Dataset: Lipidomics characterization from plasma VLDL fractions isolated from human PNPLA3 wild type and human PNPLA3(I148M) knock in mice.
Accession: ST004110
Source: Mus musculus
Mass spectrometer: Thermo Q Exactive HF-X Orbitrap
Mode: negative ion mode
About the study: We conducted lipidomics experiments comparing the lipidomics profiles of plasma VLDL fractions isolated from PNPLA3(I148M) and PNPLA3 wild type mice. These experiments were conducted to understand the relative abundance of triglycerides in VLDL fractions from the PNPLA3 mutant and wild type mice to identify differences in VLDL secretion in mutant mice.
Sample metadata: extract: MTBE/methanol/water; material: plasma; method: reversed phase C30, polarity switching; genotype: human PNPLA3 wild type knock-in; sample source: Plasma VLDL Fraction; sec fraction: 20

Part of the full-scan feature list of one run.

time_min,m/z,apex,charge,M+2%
17.90,736.5861,6.1e4,-,-
17.91,248.8287,1.0e5,-,-
17.91,565.5571,7.5e4,-,-
17.91,920.9519,7.1e4,-,-
17.91,550.9457,6.5e4,-,-
17.91,582.8820,5.6e4,-,-
17.93,484.9553,7.2e4,-,-
17.94,355.0871,1.2e5,-,-
17.94,285.9093,1.1e5,-,-
17.94,245.9890,1.0e5,-,-
17.94,358.0866,8.6e4,-,-
17.96,511.4738,1.9e5,-,-
17.96,455.4110,1.0e5,-,-
17.96,485.4203,8.9e4,-,-
17.96,1079.8593,8.7e4,1,-
17.96,385.9392,8.2e4,-,-
17.97,550.8804,1.0e5,-,-
17.97,247.7949,9.3e4,-,-
17.97,273.1205,8.2e4,-,-
17.97,250.1602,7.9e4,-,-
17.97,231.0491,6.0e4,-,-
17.99,692.6209,1.7e5,-,-
17.99,306.9195,1.1e5,-,-
17.99,652.8293,9.4e4,-,-
17.99,301.5260,8.8e4,-,-
18.00,760.6088,1.2e5,-,-
18.00,743.5960,8.0e4,-,-
18.00,639.5932,7.7e4,-,-
18.00,472.9360,7.6e4,-,-
18.02,428.1013,7.3e4,-,-
18.02,278.1111,7.1e4,-,-
18.02,250.9643,6.6e4,-,-
18.02,288.9364,6.1e4,-,-
18.03,482.4666,1.1e5,-,-
18.03,584.5338,7.6e4,-,-
18.05,232.9319,9.6e4,-,-
18.06,304.9146,7.6e4,-,-
18.06,565.5570,7.2e4,-,-
18.06,229.1082,6.5e4,-,-
18.07,317.9655,8.0e4,-,-
18.09,552.9429,7.8e4,-,-
18.09,457.1667,7.7e4,-,-
18.09,484.9553,6.8e4,-,-
18.09,500.9068,6.6e4,-,-
18.09,213.0992,6.2e4,-,-
18.10,352.8544,2.0e5,-,-
18.12,758.9423,1.1e5,-,-
18.12,425.4005,6.8e4,-,-
18.13,249.1174,9.9e4,-,-
18.15,762.6026,7.3e4,-,-
18.15,734.5942,6.5e4,-,-
18.16,666.6054,1.6e5,-,-
18.16,814.6019,1.4e5,-,-
18.16,248.8266,9.1e4,-,-
18.16,208.0726,8.5e4,-,-
18.16,568.5403,6.9e4,-,-
18.16,522.9107,6.2e4,-,-
18.18,485.4204,8.7e4,-,-
18.19,249.2198,6.4e4,-,-
18.21,287.0694,1.1e5,-,-
18.21,239.9030,8.7e4,-,-
18.22,244.1068,6.5e4,-,-
18.24,280.0901,1.2e5,-,-
18.24,525.4706,9.0e4,-,-
18.24,467.9481,8.2e4,-,-
18.24,623.5998,6.8e4,-,-
18.25,262.9896,9.7e4,-,-
18.25,362.9415,8.6e4,-,-
18.25,524.5136,8.3e4,-,-
18.25,342.0535,6.2e4,-,-
18.25,612.5648,5.9e4,-,-
18.25,458.8949,5.7e4,-,-
18.27,756.9458,1.1e5,-,-
18.27,230.0978,7.5e4,-,-
18.27,590.8983,7.1e4,-,-
18.27,427.1567,6.6e4,-,-
18.28,468.4512,9.5e4,-,-
18.28,294.1797,8.2e4,-,-
18.29,770.9613,1.1e5,-,-
18.29,525.4903,9.9e4,-,-
18.29,455.4113,9.7e4,-,-
18.29,642.8072,7.8e4,-,-
18.31,610.8433,6.6e4,-,-
18.31,428.1016,6.3e4,-,-
18.32,224.9591,1.3e5,-,-
18.32,584.5334,9.9e4,-,-
18.34,860.6957,1.5e5,-,-
18.34,540.8580,9.3e4,-,-
18.34,425.4006,6.7e4,-,-
18.35,236.9299,1.4e5,-,-
18.35,400.1094,6.3e4,-,-
18.37,317.9656,9.1e4,-,-
18.37,550.8801,8.2e4,-,-
18.37,300.9760,5.5e4,-,-
18.38,859.6923,1.8e5,-,-
18.38,367.9074,7.4e4,-,-
18.40,840.9465,9.6e4,-,-
18.40,315.0820,9.4e4,-,-
18.40,247.7945,7.8e4,-,-
18.40,482.9578,7.6e4,-,-
18.40,512.4772,7.2e4,-,-
18.40,550.9453,6.8e4,-,-
18.41,399.9603,8.3e4,-,-
18.41,294.1794,7.8e4,-,-
18.41,652.8282,6.7e4,-,-
18.41,386.1301,6.0e4,-,-
18.41,230.0975,5.9e4,-,-
18.43,259.9360,1.1e5,-,-
18.43,228.9637,6.0e4,-,-
18.44,719.5877,7.9e4,-,-
18.44,457.1670,6.9e4,-,-
18.46,690.9554,1.2e5,-,-
18.46,762.6024,1.1e5,-,-
18.47,1079.8594,1.9e5,1,-
18.47,317.9657,1.1e5,-,-
18.47,991.9036,8.1e4,-,-
18.48,262.9899,7.8e4,-,-
18.48,385.9393,7.6e4,-,-
18.48,427.1563,6.2e4,-,-
18.50,224.9629,1.5e5,-,-
18.50,992.9073,9.6e4,-,-
18.50,658.8204,6.6e4,-,-
18.50,597.5459,6.4e4,-,-
18.51,521.9151,7.2e4,-,-
18.51,616.8708,6.8e4,-,-
18.51,203.0601,6.5e4,-,-
18.51,209.9264,6.3e4,-,-
18.53,539.5053,1.9e5,-,-
18.53,236.1056,7.5e4,-,-
18.54,344.0911,7.9e4,-,-
18.54,582.9094,7.8e4,-,-
18.56,248.9495,2.1e5,-,-
18.56,756.9455,9.6e4,-,-
18.56,640.8103,6.9e4,-,-
18.56,486.9518,6.2e4,-,-
18.57,225.8970,9.1e4,-,-
18.57,399.9603,7.7e4,-,-
18.59,439.8893,9.2e4,-,-
18.59,656.8868,9.0e4,-,-
18.59,264.9345,8.6e4,-,-
18.59,362.9414,8.4e4,-,-
18.59,543.0278,8.1e4,-,-
18.59,553.5023,8.1e4,-,-
18.60,228.9054,9.3e4,-,-
18.60,229.1081,7.4e4,-,-
18.60,428.9636,5.8e4,-,-
18.62,313.0469,8.4e4,-,-
18.62,262.9897,7.3e4,-,-
18.62,301.5262,7.0e4,-,-
18.63,231.0486,8.3e4,-,-
18.63,411.3851,8.2e4,-,-
18.63,230.0415,7.9e4,-,-
18.65,386.1301,9.6e4,-,-
18.65,538.5294,8.2e4,-,-
18.65,238.0079,7.4e4,-,-
18.65,534.9317,6.6e4,-,-
18.66,219.0984,6.6e4,-,-
18.66,427.1563,6.2e4,-,-
18.68,510.4977,1.1e5,-,-
18.68,249.1183,9.5e4,-,-
18.68,525.4902,9.0e4,-,-
18.68,772.9585,8.2e4,-,-
18.69,266.9104,1.1e5,-,-
18.69,510.8820,8.2e4,-,-
18.69,568.5409,6.2e4,-,-
18.70,224.9581,1.4e5,-,-
18.70,238.9319,8.2e4,-,-
18.70,346.9977,6.8e4,-,-
18.72,212.9107,2.2e5,-,-
18.72,230.0977,7.3e4,-,-
18.72,367.9074,6.5e4,-,-
18.73,484.9551,8.9e4,-,-
18.73,250.9644,8.3e4,-,-
18.73,582.9103,7.7e4,-,-
18.73,209.9268,5.9e4,-,-
18.73,593.5881,5.9e4,-,-
18.73,550.9450,5.9e4,-,-
18.75,569.5149,7.7e4,-,-
18.75,371.1688,7.5e4,-,-
18.75,235.9192,6.3e4,-,-
18.76,203.0207,8.7e4,-,-
18.76,231.0487,8.0e4,-,-
18.78,498.7855,1.7e5,-,-
18.78,541.4836,1.1e5,-,-
18.78,496.4828,9.5e4,-,-
18.79,264.9345,9.1e4,-,-
18.79,311.0478,7.3e4,-,-
18.79,344.0909,6.2e4,-,-
18.81,227.0282,8.9e4,-,-
18.81,658.8195,7.6e4,-,-
18.81,349.8750,6.1e4,-,-
18.82,920.9525,1.0e5,-,-
18.82,425.4006,9.6e4,-,-
18.82,719.5872,9.5e4,-,-
18.82,743.5941,7.9e4,-,-
18.82,385.9393,6.9e4,-,-
18.82,514.9214,6.1e4,-,-
18.84,793.6289,7.1e4,-,-
18.85,731.6229,9.0e4,-,-
18.85,241.0948,8.4e4,-,-
